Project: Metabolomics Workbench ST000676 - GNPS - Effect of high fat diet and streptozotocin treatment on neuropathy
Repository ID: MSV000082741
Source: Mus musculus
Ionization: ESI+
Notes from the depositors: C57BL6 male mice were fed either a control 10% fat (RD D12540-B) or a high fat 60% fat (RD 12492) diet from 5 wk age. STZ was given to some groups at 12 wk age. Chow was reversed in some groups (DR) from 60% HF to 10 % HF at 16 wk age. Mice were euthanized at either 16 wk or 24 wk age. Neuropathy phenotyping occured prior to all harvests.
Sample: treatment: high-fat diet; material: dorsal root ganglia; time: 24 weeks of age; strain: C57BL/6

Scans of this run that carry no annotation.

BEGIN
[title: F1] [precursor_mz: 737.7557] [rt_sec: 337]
[282.3133,37] [326.3450,45] [354.3719,205] [355.3788,143]
[366.3625,29] [382.4059,84] [383.4098,173] [384.3846,1000]
[552.5040,87] [554.4778,38] [578.5322,23] [595.4730,48]
[596.4730,581] [678.4835,49]
END

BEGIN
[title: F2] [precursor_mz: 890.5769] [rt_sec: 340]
[327.2900,36] [611.5432,58] [612.5406,117] [613.5257,1000]
[873.5681,305] [890.5866,245]
END

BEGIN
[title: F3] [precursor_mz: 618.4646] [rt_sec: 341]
[88.1134,184] [340.3883,8] [469.3469,7] [560.4778,7]
[562.4054,100] [616.4926,15] [618.4677,1000]
END

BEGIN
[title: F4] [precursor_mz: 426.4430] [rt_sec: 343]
[59.0629,207] [282.3131,260] [298.3457,65] [308.3253,35]
[324.3643,28] [326.3406,29] [338.3397,22] [352.3665,103]
[366.3745,57] [368.3417,20] [368.3886,43] [368.4049,23]
[370.3705,676] [380.3902,31] [408.3948,32] [408.4249,27]
[409.4060,167] [426.4378,1000]
END

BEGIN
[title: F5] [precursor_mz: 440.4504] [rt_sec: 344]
[59.0634,31] [88.1149,21] [115.0793,23] [125.0961,82]
[282.3189,27] [296.3316,1000] [298.3361,27] [311.1142,24]
[312.3159,23] [326.3552,27] [352.3631,26] [382.4008,96]
[408.4150,52] [422.4062,157] [423.3921,35] [423.4232,25]
[423.4390,25] [440.4521,379]
END

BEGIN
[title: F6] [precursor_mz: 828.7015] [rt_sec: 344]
[298.3478,1000]
END

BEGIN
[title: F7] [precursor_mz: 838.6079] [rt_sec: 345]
[184.0732,94] [578.5235,90] [653.5443,147] [696.5055,43]
[697.5101,396] [780.5552,1000] [838.6178,383]
END

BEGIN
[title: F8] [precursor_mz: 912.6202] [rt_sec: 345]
[184.0720,52] [312.3642,22] [342.3121,21] [503.3269,40]
[635.5501,26] [651.5063,27] [651.5325,62] [652.5364,598]
[727.5637,1000] [830.6118,22] [852.5339,33] [854.5732,784]
END

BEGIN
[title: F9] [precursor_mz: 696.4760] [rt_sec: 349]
[298.3470,129] [309.2394,206] [311.2671,59] [386.2548,37]
[388.2643,131] [493.2448,64] [511.2613,39] [549.3161,129]
[555.4551,43] [555.4811,82] [567.3441,35] [581.5433,54]
[605.3619,56] [605.3958,85] [623.3771,82] [623.4059,61]
[661.4427,1000] [679.4531,779]
END

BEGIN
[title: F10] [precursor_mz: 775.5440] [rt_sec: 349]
[184.0726,107] [185.0797,15] [298.3466,420] [299.3439,39]
[339.2997,81] [481.3205,44] [589.5178,90] [590.5245,723]
[602.5208,28] [649.5021,22] [649.5317,65] [660.6229,44]
[703.5851,94] [717.5639,38] [717.5919,29] [717.6149,30]
[757.5383,63] [775.5417,1000]
END

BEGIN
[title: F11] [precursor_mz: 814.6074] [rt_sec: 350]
[184.0731,117] [629.5414,130] [672.5095,35] [673.5091,174]
[756.5546,1000]
END

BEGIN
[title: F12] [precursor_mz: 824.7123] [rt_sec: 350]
[184.0697,84] [298.3443,1000] [353.3091,58] [525.2667,36]
[625.5262,77] [626.5618,97] [639.4894,39] [639.5142,276]
[639.5389,666] [706.6056,62] [726.5735,63] [766.5778,64]
[806.5903,66] [806.6387,22] [806.6555,66] [806.6836,22]
END
